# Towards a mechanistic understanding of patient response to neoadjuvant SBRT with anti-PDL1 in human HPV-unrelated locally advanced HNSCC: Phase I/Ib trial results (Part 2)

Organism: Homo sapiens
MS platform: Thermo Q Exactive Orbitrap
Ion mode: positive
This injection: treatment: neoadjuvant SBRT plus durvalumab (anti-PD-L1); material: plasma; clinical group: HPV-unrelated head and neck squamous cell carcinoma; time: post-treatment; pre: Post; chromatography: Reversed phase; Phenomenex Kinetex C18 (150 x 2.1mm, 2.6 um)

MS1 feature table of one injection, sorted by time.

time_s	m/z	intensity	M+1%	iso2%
67	190.050	3.5e4	-	-
67	486.864	3.1e4	-	-
67	201.972	2.9e4	-	-
67	674.834	2.8e4	-	-
67	137.096	2.2e4	-	-
68	229.055	7.7e4	-	-
68	226.073	4.0e4	-	-
68	204.989	3.0e4	-	-
68	138.055	2.9e4	-	-
68	126.091	2.5e4	-	-
68	123.964	2.5e4	-	-
68	171.138	2.5e4	-	-
69	225.075	2.8e4	-	-
69	145.985	2.7e4	-	-
69	123.080	2.7e4	-	-
69	77.999	2.4e4	-	-
69	99.092	2.9e4	-	-
70	131.534	4.6e5	-	-
70	132.531	2.0e5	-	-
70	79.498	7.5e4	-	-
70	174.953	6.8e4	-	-
70	132.035	5.5e4	-	-
70	200.996	3.5e4	-	-
70	232.953	2.9e4	-	-
70	101.096	2.9e4	-	-
70	172.152	2.8e4	-	-
71	266.123	1.4e5	-	-
71	223.080	5.9e4	-	-
71	158.972	4.4e4	-	-
71	116.524	3.5e4	-	-
71	187.931	3.3e4	-	-
71	139.963	3.2e4	-	-
71	139.112	2.2e4	-	-
71	156.997	2.1e4	-	-
71	79.042	4.1e5	-	-
71	138.980	3.0e4	-	-
71	138.480	2.9e4	-	-
71	153.127	2.5e4	-	-
71	252.071	4.2e5	-	-
71	130.008	2.5e5	-	-
71	201.008	2.0e5	-	-
71	143.959	2.0e5	-	-
71	102.013	1.0e5	-	-
71	334.911	7.5e4	-	-
71	222.081	6.5e4	-	-
71	251.074	4.7e4	-	-
71	250.075	4.5e4	-	-
71	181.033	4.1e4	-	-
71	70.492	3.3e4	-	-
71	252.943	3.2e4	-	-
71	184.026	3.2e4	-	-
72	133.930	8.6e4	-	-
72	242.034	8.6e4	-	-
72	83.068	6.3e4	-	-
72	254.068	4.2e4	-	-
72	205.097	2.7e4	-	-
72	101.011	3.6e4	-	-
72	144.043	3.0e4	-	-
72	208.039	2.6e4	-	-
73	131.930	6.9e4	-	-
73	381.986	5.5e4	-	-
73	194.096	5.0e4	-	-
73	333.913	4.6e4	-	-
73	204.989	4.1e4	-	-
73	187.984	3.6e4	-	-
73	193.989	3.3e4	-	-
73	136.925	3.0e4	-	-
73	153.937	2.5e4	-	-
73	87.092	2.2e5	-	-
73	171.034	1.0e5	-	-
73	155.974	6.3e4	-	-
73	128.118	5.0e4	-	-
73	111.092	5.0e4	-	-
73	298.894	3.6e4	-	-
73	200.996	3.4e4	-	-
73	157.097	2.8e4	-	-
73	367.991	2.6e4	-	-
73	181.122	2.3e4	-	-
74	126.972	4.7e5	-	-
74	99.014	5.7e4	-	-
74	155.994	5.4e4	-	-
74	374.164	4.2e4	-	-
74	101.011	3.7e4	-	-
74	303.921	3.5e4	-	-
74	101.079	3.2e4	-	-
74	183.113	3.1e4	-	-
74	117.980	3.0e4	-	-
74	202.974	2.9e4	-	-
74	169.997	2.8e4	-	-
74	141.959	5.0e5	-	-
74	158.003	4.7e5	-	-
74	167.013	3.0e5	-	-
74	125.986	2.0e5	-	-
74	151.035	1.6e5	-	-
74	210.024	1.4e5	-	-
74	143.997	8.0e4	-	-
74	128.019	4.8e4	-	-
74	115.954	4.8e4	-	-
74	250.941	3.7e4	-	-
74	297.897	3.7e4	-	-
74	324.883	3.6e4	-	-
74	96.044	3.5e4	-	-
74	188.070	3.0e4	-	-
74	119.014	2.2e4	-	-
74	305.017	2.1e4	-	-
75	307.889	2.8e4	-	-
75	159.084	3.0e4	-	-
75	337.014	2.9e4	-	-
76	101.011	3.0e4	-	-
76	119.957	4.2e4	-	-
76	205.045	3.9e4	-	-
76	344.014	2.4e4	-	-
77	97.514	6.3e4	-	-
77	70.029	5.0e4	-	-
77	145.960	2.7e4	-	-
77	140.082	4.4e4	-	-
77	179.093	4.0e4	-	-
77	98.955	3.3e4	-	-
77	116.082	2.2e4	-	-
77	91.050	2.7e4	-	-
78	75.055	2.3e5	-	-
78	373.160	2.2e5	-	-
78	131.082	1.4e5	-	-
78	118.967	1.1e5	-	-
78	98.071	8.4e4	-	-
78	117.066	5.2e4	-	-
78	182.947	5.0e4	-	-
78	110.060	5.0e4	-	-
78	129.066	4.4e4	-	-
78	133.097	3.2e4	-	-
78	132.035	3.0e4	-	-
78	101.096	2.7e4	-	-
78	124.039	2.7e4	-	-
78	423.025	2.7e4	-	-
78	385.019	3.2e4	-	-
78	172.018	3.1e4	-	-
78	153.127	2.8e4	-	-
78	113.107	2.3e4	-	-
78	142.098	2.0e4	-	-
78	122.547	9.8e4	-	-
78	99.055	6.3e4	-	-
78	425.048	5.5e4	-	-
78	169.960	3.8e4	-	-
78	151.075	2.2e4	-	-
79	350.084	3.2e5	18	-
79	426.046	7.8e4	-	-
79	99.014	6.2e4	-	-
79	388.135	4.3e4	-	-
79	101.012	3.6e4	-	-
79	124.978	2.6e4	-	-
79	137.096	2.5e4	-	-
79	141.921	2.2e4	-	-
79	423.048	2.4e4	-	-
80	108.517	2.5e5	-	-
80	159.969	2.3e5	-	-
80	109.515	1.1e5	-	-
80	116.966	6.8e4	-	-
80	162.984	3.2e4	-	-
81	114.971	3.3e4	-	-
81	377.377	3.0e4	-	-
81	151.950	9.4e4	-	-
81	194.975	1.3e5	-	-
81	167.963	6.7e4	-	-
81	220.051	3.2e4	-	-
81	164.995	2.7e4	-	-
81	123.080	2.6e4	-	-
81	190.050	2.4e4	-	-
82	79.021	4.6e5	-	-
82	190.979	3.2e5	-	-
82	533.937	2.8e5	16	-
82	131.974	2.1e5	-	-
82	192.976	1.9e5	-	-
82	167.977	1.6e5	-	-
82	176.972	1.3e5	-	-
82	140.982	1.1e5	-	-
82	141.979	1.1e5	-	-
82	176.013	1.0e5	-	-
82	126.103	9.7e4	-	-
82	119.081	7.8e4	-	-
82	180.950	7.6e4	-	-
82	149.940	7.4e4	-	-
82	103.087	5.9e4	-	-
82	100.087	5.6e4	-	-
82	156.966	5.5e4	-	-
82	408.041	4.5e4	-	-
82	136.062	4.4e4	-	-
82	211.136	4.0e4	-	-
82	97.040	3.3e4	-	-
82	138.055	2.7e4	-	-
82	191.956	2.6e4	-	-
82	114.965	2.6e4	-	-
82	153.033	2.6e4	-	-
82	163.998	2.4e4	-	-
82	209.153	2.1e4	-	-
82	85.028	2.4e4	-	-
82	171.138	2.4e4	-	-
82	135.925	2.3e4	-	-
84	153.948	7.3e4	-	-
84	161.003	4.0e4	-	-
84	162.002	3.9e4	-	-
